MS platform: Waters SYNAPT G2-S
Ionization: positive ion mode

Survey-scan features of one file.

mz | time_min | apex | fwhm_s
110.072 | 0.62 | 1.8e3 | 37
218.987 | 0.71 | 1.3e3 | 20
453.126 | 0.77 | 1.7e3 | 17
227.065 | 0.77 | 1.2e3 | 12
173.093 | 0.77 | 1.0e3 | 24
129.067 | 0.77 | 7.9e2 | 24
364.063 | 0.85 | 1.9e3 | 17
145.050 | 0.85 | 1.7e3 | 36
231.098 | 0.85 | 9.5e2 | 17
259.079 | 0.85 | 8.6e2 | 56
158.093 | 0.90 | 1.8e3 | 20
302.086 | 0.90 | 1.7e3 | 17
112.040 | 0.90 | 1.5e3 | 17
228.086 | 0.90 | 1.4e3 | 20
469.103 | 0.90 | 1.3e3 | 12
173.961 | 0.90 | 8.2e2 | 20
298.055 | 0.90 | 4.6e2 | 23
157.014 | 0.98 | 1.8e3 | 15
251.103 | 0.98 | 1.7e3 | 25
227.103 | 0.98 | 1.0e3 | 25
382.135 | 0.98 | 4.9e2 | 28
242.983 | 0.98 | 3.7e2 | 20
212.053 | 1.04 | 2.0e3 | 20
156.065 | 1.04 | 1.8e3 | 23
123.056 | 1.04 | 1.7e3 | 32
201.073 | 1.04 | 1.6e3 | 15
122.026 | 1.04 | 1.4e3 | 20
197.006 | 1.04 | 1.3e3 | 20
238.094 | 1.04 | 1.2e3 | 25
231.160 | 1.04 | 1.2e3 | 36
195.077 | 1.04 | 1.1e3 | 28
319.090 | 1.04 | 1.0e3 | 16
177.066 | 1.04 | 9.6e2 | 20
156.987 | 1.04 | 5.2e2 | 24
284.075 | 1.10 | 2.0e3 | 20
124.991 | 1.10 | 1.5e3 | 20
229.031 | 1.10 | 1.5e3 | 23
224.053 | 1.10 | 1.5e3 | 20
303.070 | 1.10 | 1.2e3 | 25
281.074 | 1.10 | 8.8e2 | 20
286.074 | 1.10 | 6.5e2 | 32
198.075 | 1.18 | 1.9e3 | 20
230.139 | 1.18 | 1.4e3 | 16
212.091 | 1.18 | 1.3e3 | 28
354.129 | 1.18 | 1.2e3 | 16
175.108 | 1.18 | 1.2e3 | 28
251.010 | 1.18 | 1.1e3 | 13
418.130 | 1.18 | 1.0e3 | 25
289.089 | 1.18 | 9.7e2 | 48
271.040 | 1.18 | 6.3e2 | 21
172.038 | 1.24 | 2.0e3 | 23
185.092 | 1.24 | 2.0e3 | 21
164.108 | 1.24 | 1.4e3 | 16
240.086 | 1.24 | 1.2e3 | 20
242.102 | 1.24 | 9.4e2 | 16
347.031 | 1.24 | 8.6e2 | 36
115.967 | 1.24 | 6.1e2 | 23
378.138 | 1.24 | 5.3e2 | 16
137.060 | 1.32 | 1.8e3 | 21
288.145 | 1.32 | 1.3e3 | 25
126.972 | 1.32 | 4.6e2 | 33
142.123 | 1.32 | 3.5e2 | 23
365.045 | 1.37 | 2.0e3 | 20
140.082 | 1.37 | 1.9e3 | 16
237.018 | 1.37 | 1.7e3 | 16
145.050 | 1.37 | 1.7e3 | 20
283.079 | 1.37 | 1.2e3 | 28
206.083 | 1.37 | 8.4e2 | 25
164.987 | 1.37 | 5.6e2 | 45
309.083 | 1.37 | 4.6e2 | 20
133.077 | 1.37 | 4.3e2 | 32
159.065 | 1.45 | 1.7e3 | 16
251.137 | 1.45 | 8.7e2 | 20
269.161 | 1.45 | 6.9e2 | 28
279.095 | 1.51 | 1.7e3 | 23
155.082 | 1.51 | 1.5e3 | 20
195.912 | 1.51 | 1.1e3 | 36
268.911 | 1.51 | 8.9e2 | 20
264.028 | 1.51 | 8.1e2 | 20
250.959 | 1.51 | 7.7e2 | 15
209.940 | 1.51 | 7.4e2 | 20
167.918 | 1.51 | 5.1e2 | 20
232.985 | 1.51 | 4.6e2 | 25
218.929 | 1.51 | 4.4e2 | 20
113.964 | 1.57 | 1.5e3 | 48
137.988 | 1.57 | 1.2e3 | 40
129.015 | 1.57 | 1.2e3 | 12
126.029 | 1.57 | 1.1e3 | 16
413.266 | 1.57 | 7.9e2 | 36
190.934 | 1.57 | 7.5e2 | 33
191.941 | 1.57 | 6.1e2 | 20
151.923 | 1.57 | 6.1e2 | 16
139.989 | 1.57 | 4.2e2 | 40
144.993 | 1.65 | 6.8e2 | 48
224.067 | 1.71 | 2.0e3 | 17
210.076 | 1.71 | 1.9e3 | 48
240.086 | 1.71 | 1.8e3 | 36
191.081 | 1.79 | 1.5e3 | 25
204.102 | 1.85 | 1.8e3 | 17
257.099 | 1.85 | 1.6e3 | 29
